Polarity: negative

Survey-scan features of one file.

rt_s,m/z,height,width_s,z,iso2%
554,187.975,6.8e0,4,-,-
555,520.051,1.4e1,7,-,-
555,144.925,1.4e1,4,-,-
555,129.869,7.1e0,5,-,-
555,177.850,5.1e0,4,-,-
556,197.808,1.4e1,6,-,-
557,179.841,6.1e0,6,-,-
557,182.855,5.6e0,3,-,-
558,114.933,1.4e1,4,-,-
558,178.981,1.3e1,5,-,-
559,134.894,2.4e1,6,-,-
559,161.859,1.4e1,3,-,-
559,170.836,1.5e1,4,-,-
559,162.980,1.5e1,5,-,-
559,162.835,1.5e1,5,-,-
560,339.192,1.2e1,6,-,-
560,141.867,1.2e1,7,-,-
561,102.945,1.8e1,4,-,-
561,405.258,1.6e1,4,-,-
561,197.853,5.1e0,6,-,-
561,205.837,9.1e0,6,-,-
561,114.936,7.1e0,3,-,-
562,221.150,5.1e0,8,-,-
562,528.082,7.1e0,5,-,-
563,157.865,7.8e0,4,-,-
564,125.926,2.0e1,7,-,-
564,114.933,1.2e1,2,-,-
564,199.803,7.1e0,4,-,-
564,125.874,3.5e1,14,-,-
564,183.018,1.3e1,4,-,-
564,510.046,9.1e0,2,-,-
564,123.899,8.1e0,7,-,-
565,368.972,4.0e1,7,-,-
565,163.862,1.1e1,4,-,-
565,134.988,1.1e1,5,-,-
565,122.896,5.1e0,5,-,-
565,145.929,2.1e1,4,-,-
566,127.873,3.0e1,7,-,-
566,339.201,8.1e0,6,-,-
567,150.913,4.1e0,6,-,-
567,136.886,1.3e1,4,-,-
568,137.007,4.0e1,19,-,-
568,178.976,1.5e1,4,-,-
568,162.978,1.1e1,10,-,-
568,485.278,5.1e0,4,-,-
568,102.950,3.0e1,5,-,-
568,117.928,2.6e1,23,-,-
568,187.863,7.1e0,4,-,-
569,129.868,6.1e0,6,-,-
569,104.932,4.1e0,6,-,-
569,103.917,1.6e1,3,-,-
569,173.871,1.6e1,12,-,-
569,205.840,1.1e1,2,-,-
570,206.976,1.5e1,6,-,-
570,141.871,1.2e1,5,-,-
570,165.855,6.4e0,4,-,-
570,127.868,2.3e1,3,-,-
570,134.983,1.2e1,5,-,-
570,174.874,1.2e1,4,-,-
571,352.846,5.1e0,5,-,-
571,160.843,2.0e1,5,-,-
571,178.859,3.0e0,5,-,-
572,188.857,7.1e0,4,-,-
572,127.937,4.1e0,7,-,-
573,218.862,8.1e0,5,-,-
573,103.924,1.3e1,7,-,-
573,134.990,9.5e0,4,-,-
573,187.973,5.7e0,5,-,-
573,708.590,2.0e0,4,-,-
574,197.810,1.7e1,3,-,-
574,112.983,6.3e0,12,-,-
574,205.830,6.1e0,3,-,-
574,101.930,9.6e0,5,-,-
574,159.867,9.6e0,5,-,-
574,118.923,9.1e0,5,-,-
574,163.844,8.3e0,3,-,-
574,143.865,7.1e0,4,-,-
575,172.834,1.5e1,4,-,-
575,208.829,5.4e0,4,-,-
575,162.840,2.7e1,10,-,-
575,171.883,6.1e0,4,-,-
575,677.109,2.0e0,6,-,-
576,262.855,9.1e0,6,-,-
576,160.907,3.0e0,4,-,-
577,170.830,1.5e1,5,-,-
577,136.889,1.3e1,5,-,-
577,164.838,8.1e0,9,-,-
577,206.971,1.7e1,6,-,-
577,339.195,1.1e1,11,-,-
577,217.863,7.1e0,5,-,-
577,167.866,3.9e0,4,-,-
578,100.936,1.9e1,5,-,-
578,135.901,7.1e0,9,-,-
578,122.894,6.1e0,3,-,-
578,201.853,5.1e0,4,-,-
579,102.948,2.6e1,30,-,-
579,195.811,2.0e1,3,-,-
579,178.971,9.1e0,5,-,-
580,368.973,2.3e1,3,-,-
581,103.919,1.3e1,9,-,-
